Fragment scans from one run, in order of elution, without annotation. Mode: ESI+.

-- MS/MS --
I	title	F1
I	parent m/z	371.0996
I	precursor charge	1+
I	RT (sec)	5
       m/e  INTENSITY
   149.044          5
   194.825          4
   266.999         63
   281.051         11
   285.010        100
   339.042          5
   355.070         94

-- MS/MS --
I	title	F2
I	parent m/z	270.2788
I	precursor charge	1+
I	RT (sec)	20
       m/e  INTENSITY
    87.928          9
   152.132          9
   168.155          5
   200.113          8
   211.118         12
   223.068          5
   225.224         10
   233.254         19
   234.154          5
   252.200         49
   253.180        100

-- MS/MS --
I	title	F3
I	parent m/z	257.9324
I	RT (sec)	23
       m/e  INTENSITY
    71.077         53
   104.093         35
   116.151         28
   140.977         61
   188.156         66
   198.060        100
   203.171         47
   215.167         36
   215.935         59
   216.821         78
   234.812         74
   239.019         30
   239.958         66
   241.172         95

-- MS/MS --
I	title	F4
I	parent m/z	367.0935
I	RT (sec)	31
       m/e  INTENSITY
   193.066          5
   205.097          5
   208.851          6
   255.136          5
   265.195          9
   269.172          5
   279.230          7
   308.899        100
   311.226          5
   322.760         10
   331.289          9
   340.035         53
   348.225          9
   349.177         42

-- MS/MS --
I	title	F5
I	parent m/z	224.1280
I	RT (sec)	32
       m/e  INTENSITY
   137.024         14
   138.151         18
   164.183         13
   165.054        100
   167.981         21
   178.115         14
   179.026         13
   180.877         34
   182.034         23
   188.189         22
   189.209         39
   196.861         12
   206.085         77
   207.128         29

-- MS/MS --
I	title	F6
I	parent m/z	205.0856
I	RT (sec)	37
       m/e  INTENSITY
   104.971         14
   121.152         18
   133.163         14
   135.034         42
   143.106         12
   146.192         25
   148.984         31
   159.060          7
   164.044        100
   182.152         11
   187.109         58
   187.958         32

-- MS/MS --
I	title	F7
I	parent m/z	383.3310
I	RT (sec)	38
       m/e  INTENSITY
   226.930         16
   239.285         16
   295.075         22
   299.209         23
   300.898         19
   323.013         55
   323.949         16
   325.387         16
   327.147         42
   338.801         25
   340.050         23
   362.949         22
   365.204        100
   366.145         75

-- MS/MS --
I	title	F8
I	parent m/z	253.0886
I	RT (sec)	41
       m/e  INTENSITY
    97.022          5
   109.110          8
   111.022          8
   115.082          5
   179.097          5
   189.100          6
   192.980          7
   194.026          8
   194.995         18
   197.139          7
   211.057         12
   217.176         17
   235.124        100
   236.152          6

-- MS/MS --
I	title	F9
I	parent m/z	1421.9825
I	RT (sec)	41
       m/e  INTENSITY
  1337.723         33
  1385.561        100
  1400.323         86
  1404.119         21

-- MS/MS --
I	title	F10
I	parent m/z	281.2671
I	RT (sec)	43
       m/e  INTENSITY
   114.024          4
   121.050          7
   128.960          4
   142.155          7
   163.142         10
   177.133          6
   199.110          7
   236.904          5
   245.255          5
   246.220         39
   247.213         50
   263.241         30
   264.224        100
   265.257         61

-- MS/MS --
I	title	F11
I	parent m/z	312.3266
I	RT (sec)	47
       m/e  INTENSITY
   108.979         12
   204.085         14
   217.146          9
   227.025         12
   253.057         38
   269.988         10
   271.002         11
   272.160         19
   276.149         12
   277.244         46
   278.181         10
   294.212        100
   295.078         79
   299.990         13

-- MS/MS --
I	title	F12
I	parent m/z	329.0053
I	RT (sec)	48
       m/e  INTENSITY
   137.103          7
   175.057         18
   176.976         10
   181.064          7
   187.163         17
   193.056         10
   209.201         12
   232.849          9
   244.860          8
   250.989         50
   252.966        100
   269.258         18
   285.050          9
   311.375         30

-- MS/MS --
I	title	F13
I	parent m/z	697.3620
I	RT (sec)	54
       m/e  INTENSITY
   305.348         47
   323.339         53
   450.380         21
   554.388         20
   599.631         29
   612.857         37
   614.887         29
   652.976         24
   670.853         26
   671.827         20
   675.212         22
   678.573         55
   679.707        100
   680.473         48

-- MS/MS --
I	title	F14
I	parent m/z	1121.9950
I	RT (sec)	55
       m/e  INTENSITY
   620.268         17
   669.851          9
   730.290         12
   932.546         38
   982.770         22
  1038.390         55
  1043.078         26
  1086.114         43
  1104.064        100

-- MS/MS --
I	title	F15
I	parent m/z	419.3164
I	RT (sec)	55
       m/e  INTENSITY
   127.122         31
   148.947         33
   275.227        100
   293.236         31
   297.147         20
   334.048         17
   358.883         68
   359.845         19
   361.953         19
   374.937         36
   375.945         19
   392.966         42
   400.830         93
   402.053         49

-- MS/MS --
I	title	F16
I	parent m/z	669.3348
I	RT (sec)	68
       m/e  INTENSITY
   277.270         36
   340.266         50
   408.089         50
   552.489         27
   585.087         52
   587.945         27
   606.583         32
   609.918         38
   625.030         82
   625.786         58
   643.813         39
   647.044         48
   650.802         55
   652.122        100

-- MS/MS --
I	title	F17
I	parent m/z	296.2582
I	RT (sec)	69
       m/e  INTENSITY
   170.070          7
   243.263          7
   254.088          8
   254.974          7
   261.066         20
   261.708          5
   268.194          5
   278.228         26
   279.268        100

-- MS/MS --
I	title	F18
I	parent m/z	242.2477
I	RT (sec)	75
       m/e  INTENSITY
    95.073         13
   102.081         12
   135.025         20
   162.885         11
   169.097         31
   183.016         12
   189.023         42
   197.934         81
   199.988         21
   206.236         14
   207.179         34
   214.157         21
   224.176        100
   225.114         99

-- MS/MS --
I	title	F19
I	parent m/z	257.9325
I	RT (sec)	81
       m/e  INTENSITY
   117.998         15
   141.019          8
   147.115         20
   176.105         14
   185.113         12
   192.935         10
   198.226         34
   213.932          8
   216.100         18
   216.958         66
   229.107         20
   235.041         19
   240.061         76
   241.050        100

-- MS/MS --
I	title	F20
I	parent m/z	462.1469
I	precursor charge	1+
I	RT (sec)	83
       m/e  INTENSITY
   401.875          4
   418.979         12
   444.157         13
   445.159        100

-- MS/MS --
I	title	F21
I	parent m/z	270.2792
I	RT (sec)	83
       m/e  INTENSITY
    83.029          7
   129.011          9
   134.900         11
   136.129          8
   137.096          6
   149.177         11
   184.885         13
   207.123         10
   211.048         33
   226.132         10
   235.185         12
   252.204         65
   253.159        100
   254.103          9

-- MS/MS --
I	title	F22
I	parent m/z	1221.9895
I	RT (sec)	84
       m/e  INTENSITY
  1121.514         43
  1196.857        100

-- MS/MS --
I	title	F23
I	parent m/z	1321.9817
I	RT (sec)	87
       m/e  INTENSITY
   947.395         37
  1108.932         14
  1278.384         51
  1304.530        100

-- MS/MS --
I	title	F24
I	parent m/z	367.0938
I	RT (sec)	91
       m/e  INTENSITY
   117.029          4
   184.906          7
   225.205          8
   293.104          7
   297.349          6
   306.884         20
   309.074        100
   323.109          9
   324.226          6
   325.290          6
   331.406         10
   340.129         41
   349.241         48
   350.110          8

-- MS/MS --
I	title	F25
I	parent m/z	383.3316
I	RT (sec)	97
       m/e  INTENSITY
   161.209         12
   191.228          8
   239.276         10
   247.292         21
   267.142         11
   300.986          7
   322.858         24
   327.001         20
   338.950         12
   340.005         13
   355.993          9
   365.135         64
   366.187         22
   383.336        100

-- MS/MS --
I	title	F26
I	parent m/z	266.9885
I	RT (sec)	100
       m/e  INTENSITY
   108.029          8
   123.081         31
   125.140          8
   136.129         17
   169.151         32
   191.126          8
   203.224         16
   207.140         12
   208.172          8
   211.225         27
   221.227         18
   231.256         30
   249.212        100
   250.923         15

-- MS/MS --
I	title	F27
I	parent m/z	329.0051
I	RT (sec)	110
       m/e  INTENSITY
   155.020          7
   168.982          4
   175.044          6
   176.995         12
   187.164          5
   240.219          6
   250.913         48
   253.016        100
   266.928          4
   269.139         14
   284.913          6
   287.768          6
   311.209         16
   312.168          6

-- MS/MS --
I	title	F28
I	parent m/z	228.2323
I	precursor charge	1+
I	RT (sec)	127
       m/e  INTENSITY
    83.017         12
    97.081         11
    99.970         19
   116.091         11
   128.088         22
   129.166         11
   159.832         13
   164.952         15
   170.864         15
   175.053         34
   193.203         48
   210.265         70
   211.240        100
   211.996          9

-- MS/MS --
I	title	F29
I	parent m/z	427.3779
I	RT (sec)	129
       m/e  INTENSITY
   110.986          9
   128.905         16
   141.162          5
   185.044         14
   203.133          7
   269.139        100
   287.233         20
   315.250         12
   344.944          6
   383.263          5
   409.094          9
   410.021          5

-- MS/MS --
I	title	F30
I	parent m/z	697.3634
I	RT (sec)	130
       m/e  INTENSITY
   323.389        100
   512.448         19
   593.355         16
   599.291         28
   613.148         19
   636.111         19
   638.009         37
   640.041         39
   653.551         20
   654.259         31
   666.388         22
   670.833         16
   678.865         30
   680.422         65

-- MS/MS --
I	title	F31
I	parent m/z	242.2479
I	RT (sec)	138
       m/e  INTENSITY
   120.962          9
   125.040         11
   141.173         10
   183.956          9
   196.229         10
   198.042         33
   198.816         18
   200.094         16
   200.890         12
   215.156         12
   215.932          8
   218.931         13
   224.157         90
   225.187        100

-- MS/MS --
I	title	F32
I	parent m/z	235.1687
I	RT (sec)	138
       m/e  INTENSITY
   128.954         50
   193.021          6
   235.169        100

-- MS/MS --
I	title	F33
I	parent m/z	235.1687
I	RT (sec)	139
       m/e  INTENSITY
   128.932          7
   135.052          7
   161.175          8
   175.095         11
   179.126         27
   191.983         10
   193.157         32
   194.059         17
   207.147         12
   217.269        100

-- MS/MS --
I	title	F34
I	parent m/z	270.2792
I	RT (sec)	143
       m/e  INTENSITY
   169.102          8
   181.230         11
   184.946         15
   206.921         22
   208.115         12
   209.976         27
   212.123          9
   220.216         12
   225.012         19
   235.242         27
   243.207         15
   252.173         80
   253.155        100
   253.938          8

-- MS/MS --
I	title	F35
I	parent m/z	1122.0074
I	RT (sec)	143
       m/e  INTENSITY
   943.177         61
   989.895         42
  1010.800         15
  1018.589         30
  1024.170         44
  1036.587         39
  1037.426        100
  1077.675         58
  1079.101         52
  1103.729         76
  1104.557         40

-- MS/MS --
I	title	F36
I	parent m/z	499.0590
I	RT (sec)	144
       m/e  INTENSITY
   364.021         11
   366.073         28
   401.059         23
   411.350         11
   412.024         10
   415.935         12
   436.962         10
   438.965         46
   441.048         22
   451.047         12
   455.052         38
   457.979         12
   481.427        100
   482.544         19

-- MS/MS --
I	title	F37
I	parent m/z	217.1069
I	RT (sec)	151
       m/e  INTENSITY
   155.091         65
   157.062         21
   158.016         11
   173.117         51
   176.019        100
   189.200          4
   199.106         62

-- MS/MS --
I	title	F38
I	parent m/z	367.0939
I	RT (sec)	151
       m/e  INTENSITY
    94.942          6
   211.250          8
   280.988          4
   285.146          8
   301.347          5
   302.915          4
   307.263         18
   309.090        100
   321.373          8
   323.145         13
   324.140          5
   326.952          5
   340.044         57
   349.273         57

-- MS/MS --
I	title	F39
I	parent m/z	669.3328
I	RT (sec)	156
       m/e  INTENSITY
   295.319         27
   467.057         24
   495.145         43
   542.731         59
   554.855         24
   566.983         43
   586.971         28
   595.991         26
   625.234         34
   625.975         27
   634.382         32
   643.162        100
   650.895         67
   652.288         90

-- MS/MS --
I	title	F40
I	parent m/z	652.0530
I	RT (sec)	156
       m/e  INTENSITY
   346.100          5
   449.061        100
   449.925          6
   570.906          4
   580.619          5
   592.452          4
   633.242         12
   634.101         22
   634.992          7
   635.710         15

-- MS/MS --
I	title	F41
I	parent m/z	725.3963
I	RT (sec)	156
       m/e  INTENSITY
   333.152         41
   542.967         40
   575.711         55
   580.969         37
   627.059         46
   642.742         43
   665.548         92
   673.780         45
   681.859         58
   684.397         43
   692.518         56
   706.825         88
   707.803         77
   708.619        100

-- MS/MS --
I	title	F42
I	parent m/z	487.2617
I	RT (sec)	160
       m/e  INTENSITY
   375.250         13
   431.226        100
   451.098          4
   470.256         13
   470.905          6
   478.793        100

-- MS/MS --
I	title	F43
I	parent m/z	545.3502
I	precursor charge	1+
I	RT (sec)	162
       m/e  INTENSITY
   373.020         30
   420.963         11
   423.185         13
   478.900          9
   482.080         16
   483.106         11
   500.786         20
   508.953         19
   527.331        100
   528.133         77
   528.935         13
   529.761          9
   533.530         24
   536.891         48

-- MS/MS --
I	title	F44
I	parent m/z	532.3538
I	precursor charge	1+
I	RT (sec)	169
       m/e  INTENSITY
   375.173        100
   431.235         89
   487.298         33
   532.356          5

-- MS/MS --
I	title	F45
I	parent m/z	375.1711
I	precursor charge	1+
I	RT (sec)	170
       m/e  INTENSITY
   263.047         46
   319.110        100
   375.173         57

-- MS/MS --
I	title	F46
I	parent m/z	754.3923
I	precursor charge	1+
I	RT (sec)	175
       m/e  INTENSITY
   267.996         75
   392.396          5
   687.484          5
   718.764          5
   719.481         19
   735.853          6
   736.466         22
   737.436        100
   745.344          5

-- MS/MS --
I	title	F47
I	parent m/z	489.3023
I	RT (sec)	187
       m/e  INTENSITY
   376.227          7
   377.199         13
   432.341         30
   433.312        100
   480.873          4

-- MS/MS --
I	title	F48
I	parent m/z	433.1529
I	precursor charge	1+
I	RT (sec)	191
       m/e  INTENSITY
   321.161          6
   376.258         11
   377.241         46
   415.340         26
   416.340        100

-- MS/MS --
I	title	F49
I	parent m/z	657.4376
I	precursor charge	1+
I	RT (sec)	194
       m/e  INTENSITY
   295.092          8
   299.122          8
   493.113        100
   494.118          6
   544.195          5
   545.196         11
   575.113          4
   575.253          5
   601.261         14

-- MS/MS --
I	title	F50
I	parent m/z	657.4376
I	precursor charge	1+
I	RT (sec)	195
       m/e  INTENSITY
   171.044          5
   493.192         11
   509.158         10
   575.198        100
   576.168         16
   601.375         17

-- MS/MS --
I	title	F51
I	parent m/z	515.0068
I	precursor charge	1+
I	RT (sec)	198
       m/e  INTENSITY
   104.992         33
   186.996        100
   268.999         50

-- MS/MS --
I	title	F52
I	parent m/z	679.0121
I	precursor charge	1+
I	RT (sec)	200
       m/e  INTENSITY
   255.083         46
   399.138         52
   485.444         48
   544.266         47
   567.840         51
   581.139         57
   596.933         49
   604.477         59
   621.375        100
   629.691         65
   641.642         64
   645.387         52
   660.734         74
   661.499         81

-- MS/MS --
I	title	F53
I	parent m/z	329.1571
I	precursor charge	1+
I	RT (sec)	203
       m/e  INTENSITY
    98.984         22
   123.042         16
   128.953          9
   137.057         19
   138.065          6
   174.992          5
   181.084         18
   183.063         19
   186.913          5
   195.100          9
   197.078         20
   226.886         13
   255.120         59
   329.157        100

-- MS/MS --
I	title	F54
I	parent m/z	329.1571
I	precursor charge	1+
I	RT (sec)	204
       m/e  INTENSITY
   122.959         12
   136.985         31
   174.954          9
   181.072         18
   183.008         25
   195.026         29
   197.028         38
   237.116          7
   239.103          8
   250.859         20
   253.004         47
   255.043        100
   271.193         10
   311.096          7

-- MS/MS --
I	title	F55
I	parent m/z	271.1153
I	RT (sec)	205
       m/e  INTENSITY
    94.956          4
   123.042         16
   128.954         55
   137.058          8
   140.143          6
   162.922          4
   197.079         47
   271.115        100

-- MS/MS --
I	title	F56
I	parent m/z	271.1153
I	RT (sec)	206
       m/e  INTENSITY
   113.141          6
   123.000         10
   136.990         31
   139.009          6
   140.134          6
   149.019          5
   179.147          7
   183.056          7
   197.050        100
   199.201          9
   225.173         14
   235.170          6
   253.251         35
   254.280         11

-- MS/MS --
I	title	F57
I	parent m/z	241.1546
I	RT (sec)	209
       m/e  INTENSITY
   105.064          1
   109.101          2
   241.155        100

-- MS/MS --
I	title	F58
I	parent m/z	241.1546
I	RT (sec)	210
       m/e  INTENSITY
    95.046          6
   134.126          9
   135.046          7
   139.167          5
   179.046         10
   196.170         20
   199.019          4
   213.246          5
   223.216        100

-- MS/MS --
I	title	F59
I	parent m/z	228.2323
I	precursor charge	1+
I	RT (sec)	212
       m/e  INTENSITY
    88.120         13
   109.120         12
   116.088         14
   128.117         16
   144.159         15
   169.131         22
   170.153         39
   192.214         44
   196.185         18
   197.085         11
   198.140         11
   201.062         12
   210.222         87
   211.146        100

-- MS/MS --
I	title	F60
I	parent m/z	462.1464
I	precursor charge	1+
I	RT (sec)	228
       m/e  INTENSITY
   219.153          4
   349.289          5
   395.277         52
   427.238          5
   444.505         18
   445.286        100
   453.548         10

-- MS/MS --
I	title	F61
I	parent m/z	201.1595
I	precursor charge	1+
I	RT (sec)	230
       m/e  INTENSITY
    57.987          8
    74.054         98
   101.961         15
   111.057          9
   123.060         13
   138.042         75
   145.001          9
   153.025         13
   156.018         52
   168.101         22
   171.039        100
   173.057         11
   183.086         63
   184.045         17

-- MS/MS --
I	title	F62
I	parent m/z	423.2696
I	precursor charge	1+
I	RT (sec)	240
       m/e  INTENSITY
   291.244         13
   329.188         13
   338.960         18
   342.311         14
   347.200         37
   349.340         11
   359.821         15
   363.214         32
   365.342         50
   369.346         14
   391.423         17
   396.127         12
   405.399        100
   414.913         29

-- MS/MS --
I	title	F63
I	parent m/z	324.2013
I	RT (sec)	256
       m/e  INTENSITY
   183.062         13
   193.082         25
   247.159          7
   251.186          9
   264.049         15
   265.242         14
   267.248         46
   282.331         11
   288.190         21
   289.227         37
   292.332         18
   306.204        100
   307.223         59
   308.147         12

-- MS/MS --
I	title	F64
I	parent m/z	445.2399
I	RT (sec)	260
       m/e  INTENSITY
   137.022         17
   138.997          9
   181.050         43
   183.024         14
   195.067         66
   237.201         13
   253.158         74
   255.186         13
   311.199         30
   313.175         70
   371.257        100
   385.308         26
   428.261         10
   429.153         84

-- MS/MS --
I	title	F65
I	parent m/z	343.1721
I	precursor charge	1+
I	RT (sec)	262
       m/e  INTENSITY
   122.949         20
   137.027         12
   181.018         18
   183.053          5
   195.050         26
   197.127         16
   211.098         12
   255.056        100
   269.025         27
   325.257          9

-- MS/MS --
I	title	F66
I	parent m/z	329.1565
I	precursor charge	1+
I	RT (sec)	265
       m/e  INTENSITY
   123.036         12
   136.975         26
   137.897          5
   138.981          6
   181.008         19
   183.000         25
   195.033         20
   197.044         50
   211.068          4
   239.109          6
   252.991          4
   255.083        100
   269.158         13
   311.155          8

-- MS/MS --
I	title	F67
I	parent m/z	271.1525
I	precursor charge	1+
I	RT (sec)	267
       m/e  INTENSITY
   113.060          2
   123.042          1
   138.065          4
   139.073         10
   140.107          1
   155.068          1
   170.045          1
   181.084          2
   183.063          6
   197.080          2
   197.115         18
   239.103          1
   271.152        100

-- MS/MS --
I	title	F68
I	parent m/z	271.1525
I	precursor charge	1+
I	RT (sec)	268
       m/e  INTENSITY
   113.076         33
   123.036         11
   137.099         13
   138.114         17
   138.976         92
   155.036         10
   171.073         28
   181.111         16
   183.037         28
   197.101        100
   211.146         15
   239.112         13
   253.277         49
   254.241         10

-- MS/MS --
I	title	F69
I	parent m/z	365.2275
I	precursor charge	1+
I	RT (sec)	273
       m/e  INTENSITY
    99.960          7
   104.123          9
   111.118          8
   164.078          9
   174.149        100
   274.092          9
   307.153         28
   347.183         16

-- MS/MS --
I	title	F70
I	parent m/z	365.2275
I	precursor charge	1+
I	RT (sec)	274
       m/e  INTENSITY
    99.000         10
   137.035         11
   156.150         10
   174.100         85
   207.042         17
   225.179         10
   265.207         13
   277.160         39
   305.241         31
   307.150         40
   321.246         11
   323.125         10
   347.148        100
   348.290         45

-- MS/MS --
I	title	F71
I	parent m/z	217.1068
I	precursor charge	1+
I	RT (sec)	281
       m/e  INTENSITY
   111.009          7
   129.110          7
   142.164          4
   155.024         85
   157.075          6
   161.097         11
   173.030         92
   175.103         10
   176.014         11
   189.153         10
   199.087        100
   200.162         35

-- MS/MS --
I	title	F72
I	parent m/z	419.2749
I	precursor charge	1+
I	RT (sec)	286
       m/e  INTENSITY
   127.134         76
   213.107         37
   275.259         80
   292.273         65
   293.199         51
   297.168         27
   356.355         28
   361.189         55
   363.414         51
   374.371         37
   376.324         25
   384.300         25
   401.333        100
   402.313         57

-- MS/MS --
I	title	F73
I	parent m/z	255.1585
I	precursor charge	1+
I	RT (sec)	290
       m/e  INTENSITY
   122.997         19
   137.015         10
   138.067         21
   156.094          6
   181.155         12
   195.077         85
   197.135         17
   209.140          6
   219.169         15
   220.269          8
   223.129          9
   237.109        100
   238.236         22
   240.176          7

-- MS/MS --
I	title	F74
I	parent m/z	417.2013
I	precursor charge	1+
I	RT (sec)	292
       m/e  INTENSITY
   181.126         12
   269.203         12
   311.307         13
   329.212         83
   332.976         16
   338.302         12
   354.227         14
   357.350         21
   359.214         35
   371.322         14
   381.285         13
   385.373         24
   399.287        100
   400.258         18

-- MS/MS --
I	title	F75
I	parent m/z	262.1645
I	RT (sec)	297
       m/e  INTENSITY
    99.119         12
   137.070         12
   140.186         20
   149.130         15
   163.138         11
   185.120         13
   201.210         12
   217.124         10
   218.016         15
   219.242         15
   227.221         65
   234.228         13
   244.196         69
   245.231        100

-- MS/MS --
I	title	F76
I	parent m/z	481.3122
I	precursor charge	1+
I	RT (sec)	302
       m/e  INTENSITY
   123.038          7
   157.032         15
   181.030          6
   215.117         10
   353.317          6
   369.140         19
   371.297          7
   387.197         34
   405.209        100
   407.297          6
   423.299         64
   463.231         14
   464.174          9
   472.686          6

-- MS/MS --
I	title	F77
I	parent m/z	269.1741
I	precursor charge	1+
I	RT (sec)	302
       m/e  INTENSITY
    95.085          6
   105.033          9
   109.101         10
   123.117         14
   128.954          8
   153.092          5
   163.149         10
   165.164         20
   195.100          9
   205.159          5
   209.154         26
   233.154          8
   251.165         11
   269.171        100

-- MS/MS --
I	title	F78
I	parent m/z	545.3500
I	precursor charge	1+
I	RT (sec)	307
       m/e  INTENSITY
   211.119         20
   239.083         21
   295.139         26
   297.156         21
   298.990         22
   349.337         30
   425.328         22
   429.459         20
   461.195         29
   471.319         44
   485.372         44
   527.358         57
   528.317        100
   536.420         25

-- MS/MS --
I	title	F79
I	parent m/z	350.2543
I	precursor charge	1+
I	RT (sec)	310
       m/e  INTENSITY
    99.006          6
   192.232          6
   224.117         12
   250.149          7
   269.044          9
   275.231         10
   286.983         16
   290.078         14
   291.227          9
   292.205        100
   293.175         18
   305.260         11
   332.275         62
   333.275         34

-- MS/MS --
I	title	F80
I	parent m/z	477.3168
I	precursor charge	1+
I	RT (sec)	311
       m/e  INTENSITY
   157.084         20
   229.060         18
   251.255         24
   267.203         17
   383.241         42
   401.239         35
   403.376         24
   417.285         23
   418.764         23
   419.427         35
   459.097         79
   460.234        100
   468.163         20
   468.830         17

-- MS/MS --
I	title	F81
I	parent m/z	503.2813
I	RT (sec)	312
       m/e  INTENSITY
   181.085         17
   195.013         58
   239.133         13
   253.075         76
   255.156         10
   297.167         12
   311.182         63
   313.159         12
   369.241         26
   371.253         58
   383.350         11
   429.278        100
   443.408         57
   485.303         15

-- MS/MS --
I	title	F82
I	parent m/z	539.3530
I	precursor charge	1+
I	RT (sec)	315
       m/e  INTENSITY
   122.977         20
   139.011          7
   157.007          9
   180.990         27
   215.002         65
   409.273         11
   411.247          8
   427.367          9
   429.222         10
   445.272         73
   463.249        100
   481.291         45
   521.252         15
   522.108         20

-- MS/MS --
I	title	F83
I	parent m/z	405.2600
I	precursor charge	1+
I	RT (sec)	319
       m/e  INTENSITY
   304.145         40
   321.022          4
   342.144          6
   345.216          9
   347.228         13
   359.280         13
   360.176        100
   369.403          5
   370.291          5
   387.169         36
   388.260         14

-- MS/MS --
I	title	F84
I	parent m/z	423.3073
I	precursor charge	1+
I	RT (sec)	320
       m/e  INTENSITY
   197.191          5
   213.128          6
   215.087          5
   291.281          6
   329.319          7
   335.236          8
   347.245        100
   349.366          7
   363.268          8
   365.311         49
   378.402         16
   405.337         26
   406.365          8
   414.671          6

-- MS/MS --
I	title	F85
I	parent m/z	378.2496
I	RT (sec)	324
       m/e  INTENSITY
   292.202         42
   360.229        100

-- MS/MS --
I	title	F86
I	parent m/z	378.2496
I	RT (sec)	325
       m/e  INTENSITY
   292.170         90
   343.287          4
   360.292        100
   361.235         20

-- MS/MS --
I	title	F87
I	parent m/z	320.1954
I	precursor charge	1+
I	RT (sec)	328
       m/e  INTENSITY
    99.082         11
   124.959          7
   139.118          9
   157.093          8
   195.066         13
   227.105          6
   237.213         31
   246.283         18
   263.071         12
   264.053         25
   285.229         12
   301.281          9
   302.265        100
   303.242         67

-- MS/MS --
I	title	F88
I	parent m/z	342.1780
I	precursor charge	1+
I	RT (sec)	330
       m/e  INTENSITY
    91.085          3
   101.089          3
   254.106          5
   279.236          4
   282.336          3
   284.070          4
   297.152          6
   298.031          3
   306.198          3
   307.250          5
   310.323          9
   324.293         26
   325.242         25
   342.177        100

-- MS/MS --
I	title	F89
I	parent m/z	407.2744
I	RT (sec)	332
       m/e  INTENSITY
    96.945         19
   128.953         30
   173.079         29
   215.056         20
   220.109         31
   221.112         33
   304.165         23
   305.170         82
   320.199         24
   322.177         35
   323.180        100
   349.200         65
   389.234         30
   390.114         22

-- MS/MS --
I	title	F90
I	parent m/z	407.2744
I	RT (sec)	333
       m/e  INTENSITY
   292.302         10
   304.254         46
   305.181        100
   320.269         17
   323.189          6
   347.221          9
   349.236         28
   361.208          7
   362.322         12
   364.883          7
   372.299         11
   389.237         47
   390.297         24
   398.228          7

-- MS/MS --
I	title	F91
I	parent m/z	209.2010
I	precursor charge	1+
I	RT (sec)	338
       m/e  INTENSITY
   113.002          8
   122.991         38
   133.137          4
   135.070         11
   148.985         38
   151.076         13
   153.066          5
   163.054         12
   165.090          5
   167.098          8
   173.119          5
   181.141          4
   191.074        100
   192.136          4

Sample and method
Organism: Homo sapiens
MS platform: LTQ Orbitrap Velos
Treatment: MERS-CoV delta16 mutant infection
Method: lipidomics, positive mode
Time: 12 hours
Material: Calu-3 2B4 cells
Title: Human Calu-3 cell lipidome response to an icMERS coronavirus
